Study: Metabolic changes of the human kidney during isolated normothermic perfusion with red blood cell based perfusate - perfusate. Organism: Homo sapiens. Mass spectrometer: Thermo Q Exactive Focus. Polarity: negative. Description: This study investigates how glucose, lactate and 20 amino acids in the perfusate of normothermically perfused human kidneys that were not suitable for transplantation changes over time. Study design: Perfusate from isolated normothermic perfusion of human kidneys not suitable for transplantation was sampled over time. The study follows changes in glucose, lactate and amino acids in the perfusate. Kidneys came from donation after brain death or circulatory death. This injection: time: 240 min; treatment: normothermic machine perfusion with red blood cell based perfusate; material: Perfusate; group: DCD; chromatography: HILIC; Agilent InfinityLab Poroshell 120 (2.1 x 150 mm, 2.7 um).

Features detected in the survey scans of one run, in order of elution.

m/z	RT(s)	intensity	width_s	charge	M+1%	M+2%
214.022	248	1.0e5	39	-	-	-
181.072	248	7.6e4	39	-	-	-
153.868	248	6.1e4	32	-	-	-
177.905	249	6.1e4	45	-	-	-
134.854	249	3.3e4	14	-	-	-
304.078	249	3.6e4	59	-	-	-
134.937	249	3.4e4	13	-	-	-
179.902	253	4.5e4	51	-	-	-
178.051	254	2.5e5	41	-	-	-
201.035	254	1.1e5	42	-	-	-
432.151	254	6.9e4	27	1	23	-
407.033	254	5.2e4	76	-	-	-
105.019	254	4.1e4	8	-	-	-
174.887	256	4.9e4	60	-	-	-
204.924	257	3.2e4	74	-	-	-
191.858	260	1.5e5	91	-	-	-
137.035	261	6.0e4	82	-	-	-
193.854	261	7.0e4	91	-	-	-
136.898	262	4.7e4	4	-	-	-
123.056	262	2.2e5	328	-	-	-
357.937	263	3.5e4	61	-	-	-
105.019	264	3.6e4	9	-	-	-
189.861	266	2.1e5	120	-	-	-
85.999	267	1.2e5	283	-	-	-
204.066	267	1.2e5	52	-	-	-
81.046	268	6.3e4	103	-	-	-
239.092	270	2.9e4	21	-	-	-
136.898	272	3.3e4	5	-	-	-
105.019	273	4.3e4	34	-	-	-
137.072	274	5.0e4	107	-	-	-
127.001	275	1.5e5	41	-	-	-
146.028	276	2.3e5	38	1	6	-
224.085	278	2.9e4	37	-	-	-
103.040	279	2.6e5	59	1	6	-
96.986	279	9.3e4	305	-	-	-
176.983	280	3.7e4	52	-	-	-
243.062	280	9.9e4	52	-	-	-
267.073	281	4.9e4	47	1	28	-
148.970	281	3.5e4	74	-	-	-
152.939	282	3.2e4	48	-	-	-
223.082	283	2.5e5	44	-	-	-
210.088	283	1.4e5	273	-	-	-
163.061	285	4.9e4	40	-	-	-
214.047	285	4.8e4	67	-	-	-
226.057	286	6.7e4	48	-	-	-
89.047	286	2.8e4	5	-	-	-
127.001	286	1.3e5	2	-	-	-
332.084	286	4.9e4	61	-	-	-
127.001	287	1.3e5	3	-	-	-
306.058	289	3.0e4	50	-	-	-
201.906	290	5.1e4	83	-	-	-
127.001	290	1.3e5	2	-	-	-
181.050	290	5.2e4	43	-	-	-
99.006	292	4.4e4	61	-	-	-
127.001	292	1.3e5	23	-	-	-
160.954	297	9.7e4	266	-	-	-
216.880	301	2.5e5	174	-	-	-
89.002	302	6.7e4	11	-	-	-
105.019	303	4.7e4	5	-	-	-
220.873	305	5.0e4	159	-	-	-
147.066	305	1.2e5	74	-	-	-
119.069	305	2.8e4	17	-	-	-
218.876	306	1.3e5	169	-	-	-
115.040	307	1.3e5	57	-	-	-
89.001	307	8.1e4	5	-	-	-
89.046	307	6.4e4	8	-	-	-
105.019	309	3.7e4	2	-	-	-
89.047	310	8.7e4	2	-	-	-
183.934	310	7.2e4	136	-	-	-
92.011	310	3.2e4	10	-	-	-
189.040	311	3.9e4	56	-	-	-
105.019	312	3.9e4	2	-	-	-
89.046	312	1.4e5	4	-	-	-
105.019	313	4.8e4	13	-	-	-
89.002	315	1.4e5	3	-	-	-
92.059	316	4.2e4	3	-	-	-
89.047	316	1.3e5	2	-	-	-
129.019	316	3.3e4	15	-	-	-
147.005	316	4.2e4	91	-	-	-
89.046	318	1.7e5	3	-	-	-
89.001	318	1.3e5	2	-	-	-
89.002	319	2.0e5	5	-	-	-
92.010	319	6.5e4	13	-	-	-
89.047	320	2.1e5	6	-	-	-
103.004	320	3.4e4	71	-	-	-
147.056	321	4.2e4	86	-	-	-
167.837	322	1.1e5	22	-	-	-
285.271	322	3.4e4	6	-	-	-
761.577	322	3.1e4	25	-	-	-
143.035	322	5.4e4	60	-	-	-
145.050	323	6.0e4	40	-	-	-
174.002	324	2.0e5	69	-	-	-
243.968	324	4.8e4	30	-	-	-
151.990	324	4.2e4	40	-	-	-
316.061	324	3.9e4	14	-	-	-
392.959	324	3.2e4	9	-	-	-
89.003	325	1.8e5	2	-	-	-
188.022	325	9.5e4	38	-	-	-
89.042	325	5.1e4	12	-	-	-
126.998	325	4.6e4	28	-	-	-
187.001	325	4.3e4	36	-	-	-
212.008	325	3.3e4	11	-	-	-
282.252	325	3.9e4	94	-	-	-
192.998	326	3.6e4	31	-	-	-
207.058	326	9.6e4	37	-	-	-
291.996	326	8.5e4	35	-	-	-
217.012	326	6.6e4	35	-	-	-
140.009	327	3.1e4	48	-	-	-
189.950	327	3.1e4	11	-	-	-
115.021	327	2.1e5	28	-	-	-
89.003	327	2.0e5	2	-	-	-
92.059	327	6.7e4	12	-	-	-
118.927	327	4.5e4	14	-	-	-
115.921	328	1.2e5	51	-	-	-
224.022	328	5.5e4	23	-	-	-
147.986	328	4.1e4	27	-	-	-
89.046	328	2.2e5	3	-	-	-
333.131	328	5.2e4	9	-	-	-
89.002	329	2.2e5	5	-	-	-
181.063	329	1.5e5	32	-	-	-
89.007	329	5.0e4	7	-	-	-
199.998	329	3.2e4	19	-	-	-
173.829	329	3.1e4	16	-	-	-
346.944	329	3.0e4	41	-	-	-
94.039	329	1.7e5	39	-	-	-
239.103	329	4.7e4	28	-	-	-
125.001	330	1.0e5	44	-	-	-
184.073	330	4.6e4	26	-	-	-
276.135	330	4.5e4	28	-	-	-
224.104	330	3.3e4	37	-	-	-
174.037	330	2.1e5	60	-	-	-
253.119	330	6.3e4	39	-	-	-
251.115	331	6.1e4	42	-	-	-
270.975	331	6.1e4	20	-	-	-
114.024	331	5.1e4	33	-	-	-
173.034	331	3.7e4	15	-	-	-
258.996	331	3.3e4	21	-	-	-
192.065	331	2.6e5	40	-	-	-
167.837	331	1.4e5	10	-	-	-
159.075	331	9.2e4	271	-	-	-
174.041	331	4.1e4	29	-	-	-
132.923	331	3.1e4	35	-	-	-
220.022	332	4.4e4	35	-	-	-
289.986	332	3.5e4	8	-	-	-
149.993	332	1.3e5	53	-	-	-
172.031	332	9.1e4	47	-	-	-
287.989	333	6.8e4	27	-	-	-
191.959	333	6.1e4	40	-	-	-
202.041	333	1.5e5	34	-	-	-
214.946	333	8.5e4	32	-	-	-
93.038	333	3.7e4	35	-	-	-
213.004	333	7.8e4	49	-	-	-
89.047	334	2.4e5	4	-	-	-
92.058	334	7.7e4	19	-	-	-
288.986	334	2.5e5	40	-	-	-
187.097	334	3.2e4	22	-	-	-
188.051	335	2.5e5	38	-	-	-
118.031	335	9.5e4	45	-	-	-
135.027	335	1.2e5	41	-	-	-
92.058	335	7.6e4	2	-	-	-
119.070	335	2.9e4	15	-	-	-
145.077	335	1.4e5	311	-	-	-
191.062	335	6.5e4	34	-	-	-
118.927	335	3.9e4	8	-	-	-
186.923	335	3.9e4	36	-	-	-
134.031	335	3.6e4	33	-	-	-
156.056	335	3.1e4	43	-	-	-
148.980	336	1.3e5	60	-	-	-
171.831	336	8.5e4	122	-	-	-
177.012	336	6.5e4	36	-	-	-
377.113	336	6.5e4	37	-	-	-
89.042	336	4.9e4	10	-	-	-
89.006	336	4.0e4	11	-	-	-
138.037	336	3.5e4	30	-	-	-
149.108	336	2.6e5	258	-	-	-
89.002	336	2.3e5	3	-	-	-
151.061	336	9.8e4	67	-	-	-
92.011	336	7.5e4	3	-	-	-
211.008	336	3.5e4	10	-	-	-
89.046	336	1.5e5	2	-	-	-
172.088	336	1.3e5	291	-	-	-
246.978	337	3.3e4	15	-	-	-
222.107	337	2.9e4	32	-	-	-
148.096	337	1.1e5	269	-	-	-
128.011	337	3.8e4	42	-	-	-
349.074	338	1.7e5	213	-	-	-
183.069	338	8.8e4	34	-	-	-
221.012	338	8.8e4	30	-	-	-
129.017	338	7.9e4	115	-	-	-
313.051	338	4.0e4	34	-	-	-
125.900	338	3.0e4	10	-	-	-
216.014	338	2.9e4	20	-	-	-
158.956	338	9.6e4	261	-	-	-
175.124	338	7.8e4	257	-	-	-
92.011	338	6.6e4	9	-	-	-
214.081	338	3.2e4	16	-	-	-
192.059	338	2.5e5	40	-	-	-
379.120	338	1.0e5	39	-	-	-
174.056	338	7.0e4	20	-	-	-
141.924	338	4.6e4	168	-	-	-
169.834	339	1.6e5	144	-	-	-
216.853	339	1.5e5	160	-	-	-
189.139	339	1.1e5	314	-	-	-
205.051	339	6.3e4	38	-	-	-
161.072	339	5.3e4	174	-	-	-
215.074	339	3.1e4	146	-	-	-
203.045	339	8.8e4	31	-	-	-
293.176	339	4.5e4	10	-	-	-
162.913	339	4.5e4	9	-	-	-
217.854	340	3.8e4	44	-	-	-
163.008	340	4.5e4	138	-	-	-
89.047	340	2.1e5	6	-	-	-
132.027	341	2.9e4	17	-	-	-
133.031	341	8.3e4	93	-	-	-
162.982	341	6.7e4	237	-	-	-
315.254	342	5.1e4	98	-	-	-
89.002	343	2.2e5	6	-	-	-
170.082	343	8.6e4	45	-	-	-
151.043	343	2.9e4	20	-	-	-
118.005	343	5.0e4	134	-	-	-
90.019	343	4.4e4	41	-	-	-
115.021	344	1.8e5	26	-	-	-
89.001	344	1.6e5	2	-	-	-
180.078	344	6.3e4	235	-	-	-
132.035	344	3.3e4	17	-	-	-
89.047	345	1.8e5	1	-	-	-
194.093	345	6.1e4	243	-	-	-
150.112	345	3.1e4	43	-	-	-
89.001	346	1.4e5	1	-	-	-
152.054	346	2.9e4	72	-	-	-
209.129	347	3.8e4	34	-	-	-
157.012	347	7.3e4	115	-	-	-
131.061	347	5.7e4	212	-	-	-
89.047	348	1.7e5	2	-	-	-
267.233	348	3.0e4	34	-	-	-
89.047	350	1.6e5	2	-	-	-
161.108	350	1.1e5	268	-	-	-
118.927	350	3.5e4	14	-	-	-
164.091	351	5.6e4	235	-	-	-
89.007	351	3.2e4	6	-	-	-
215.138	352	5.3e4	127	-	-	-
192.078	352	4.5e4	276	-	-	-
150.075	352	4.7e4	206	-	-	-
191.107	353	4.3e4	153	-	-	-
134.080	353	4.1e4	222	-	-	-
92.011	354	4.2e4	17	-	-	-
235.120	355	6.1e4	229	-	-	-
89.046	356	1.1e5	1	-	-	-
221.104	356	2.0e5	304	-	-	-
160.022	356	3.2e4	53	-	-	-
139.016	356	3.0e4	100	-	-	-
118.927	357	3.6e4	95	-	-	-
89.002	358	1.2e5	10	-	-	-
105.019	358	4.3e4	2	-	-	-
89.047	359	1.3e5	6	-	-	-
92.058	359	4.4e4	12	-	-	-
89.001	360	9.9e4	4	-	-	-
311.070	360	4.6e4	28	-	-	-
248.080	362	4.1e4	2	-	-	-
374.066	362	3.3e4	19	-	-	-
155.874	365	4.3e4	112	-	-	-
89.047	365	1.0e5	4	-	-	-
248.080	366	3.0e4	4	-	-	-
132.012	372	7.3e4	46	-	-	-
89.046	373	8.4e4	4	-	-	-
187.049	373	1.2e5	2	-	-	-
89.002	376	8.2e4	3	-	-	-
89.001	379	7.6e4	9	-	-	-
187.049	380	1.1e5	2	-	-	-
319.152	384	4.3e4	132	-	-	-
207.089	386	2.8e4	96	-	-	-
263.104	387	1.3e5	38	-	-	-
187.049	389	7.0e4	2	-	-	-
89.046	391	6.5e4	5	-	-	-
326.099	391	4.2e4	29	-	-	-
89.047	393	5.7e4	6	-	-	-
151.040	395	4.9e4	64	-	-	-
119.000	395	2.8e4	17	-	-	-
187.049	398	6.6e4	7	-	-	-
126.905	399	3.9e4	151	-	-	-
89.002	400	5.3e4	5	-	-	-
104.043	400	4.3e4	39	-	-	-
201.057	402	7.1e4	42	-	-	-
89.047	402	5.3e4	8	-	-	-
89.002	407	4.9e4	16	-	-	-
247.892	408	4.3e4	67	-	-	-
89.047	410	4.1e4	13	-	-	-
89.002	410	3.6e4	5	-	-	-
101.981	412	3.0e4	105	-	-	-
135.045	413	4.9e4	336	-	-	-
89.047	420	3.3e4	3	-	-	-
140.986	423	8.1e4	112	-	-	-
176.983	430	4.6e4	83	-	-	-
89.002	430	3.0e4	23	-	-	-
286.103	439	3.0e4	38	-	-	-
277.073	443	1.0e5	36	-	-	-
280.083	447	4.1e4	37	-	-	-
278.077	447	3.1e4	29	-	-	-
283.093	450	8.9e4	43	-	-	-
332.084	453	1.0e5	66	-	-	-
127.001	453	2.4e5	83	-	-	-
107.016	457	2.9e4	70	-	-	-
225.061	457	1.3e5	44	1	21	11
289.050	458	5.3e4	40	-	-	-
244.897	458	3.4e4	71	-	-	-
278.981	459	2.6e5	52	-	-	-
192.856	459	7.1e4	125	-	-	-
217.878	459	4.9e4	94	-	-	-
231.081	460	1.2e5	39	-	-	-
280.987	460	3.2e4	32	-	-	-
105.989	460	3.1e4	135	-	-	-
118.999	460	3.2e4	16	-	-	-
190.859	461	1.1e5	142	-	-	-
283.030	461	5.5e4	50	-	-	-
143.991	464	4.1e4	101	-	-	-
218.043	464	2.3e5	39	-	-	-
367.105	464	6.7e4	27	-	-	-
380.169	464	4.5e4	24	-	-	-
285.001	465	2.6e5	49	-	-	-
373.125	465	1.4e5	26	1	17	-
286.025	465	6.6e4	39	-	-	-
243.090	465	4.3e4	50	-	-	-
74.024	465	9.1e4	55	-	-	-
105.038	466	1.6e5	54	-	-	-
379.145	466	7.3e4	24	-	-	-
264.072	466	6.4e4	31	-	-	-
359.119	466	4.6e4	31	-	-	-
144.038	466	3.4e4	42	-	-	-
245.062	466	1.3e5	48	-	-	-
220.040	466	7.1e4	37	-	-	-
119.070	466	3.1e4	7	-	-	-
92.928	467	8.0e4	2	-	-	-
116.972	467	5.8e4	87	-	-	-
94.925	467	5.0e4	2	-	-	-
279.984	467	5.2e4	42	-	-	-
244.058	468	1.2e5	43	-	-	-
222.046	468	4.3e4	34	-	-	-
102.028	468	3.5e4	44	-	-	-
71.014	469	7.5e4	37	-	-	-
270.092	470	7.2e4	35	-	-	-
247.124	470	4.4e4	46	-	-	-
143.023	470	3.7e4	39	-	-	-
232.105	470	3.6e4	34	-	-	-
286.001	470	3.4e4	44	-	-	-
250.076	470	3.2e4	20	-	-	-
153.017	470	2.8e4	52	-	-	-
246.065	471	4.1e4	36	-	-	-
183.069	471	6.5e4	52	-	-	-
223.080	471	4.7e4	34	-	-	-
114.028	471	2.9e4	33	-	-	-
154.062	471	4.4e4	51	-	-	-
327.100	471	4.4e4	38	-	-	-
187.042	472	2.7e5	1	-	-	-
224.073	472	2.2e5	35	-	-	-
113.024	472	1.7e5	60	-	-	-
190.052	472	1.3e5	1	-	-	-
219.037	472	7.9e4	33	-	-	-
186.045	472	5.4e4	1	-	-	-
181.063	472	2.3e5	30	-	-	-
220.049	472	1.8e5	57	-	-	-
105.017	473	4.6e4	84	-	-	-
143.035	473	1.6e5	60	-	-	-
184.073	473	1.2e5	51	-	-	-
247.068	473	8.2e4	44	-	-	-
243.055	474	2.5e5	49	-	-	-
242.087	474	1.3e5	53	-	-	-
365.139	474	8.9e4	39	-	-	-
275.108	474	8.0e4	88	-	-	-
371.159	474	4.9e4	28	-	-	-
164.056	474	3.2e4	45	-	-	-
149.055	474	1.6e5	57	-	-	-
149.045	475	4.9e4	55	-	-	-
161.045	475	2.7e5	59	-	-	-
182.066	475	2.1e5	54	-	-	-
241.084	475	1.3e5	50	-	-	-
159.939	475	9.8e4	136	-	-	-
372.129	475	5.5e4	30	-	-	-
136.052	475	4.7e4	53	-	-	-
272.098	475	3.6e4	87	-	-	-
101.024	476	2.6e5	66	-	-	-
321.080	477	4.4e4	32	-	-	-
156.912	479	5.2e4	88	-	-	-
125.900	479	4.1e4	5	-	-	-
160.935	479	2.3e5	140	-	-	-
123.048	479	1.5e5	51	-	-	-
124.066	479	6.2e4	60	-	-	-
131.035	479	5.5e4	59	-	-	-
162.049	479	4.9e4	52	-	-	-
176.056	479	4.6e4	12	-	-	-
269.088	480	8.3e4	94	-	-	-
244.094	480	7.8e4	46	-	-	-
118.041	481	1.9e5	56	-	-	-
167.083	482	4.7e4	56	-	-	-
166.013	482	9.2e4	16	-	-	-
350.154	482	3.5e4	23	-	-	-
119.070	482	3.1e4	7	-	-	-
207.139	482	3.0e4	142	-	-	-
163.052	482	3.1e4	52	-	-	-
125.900	483	4.6e4	6	-	-	-
119.001	483	3.8e4	30	-	-	-
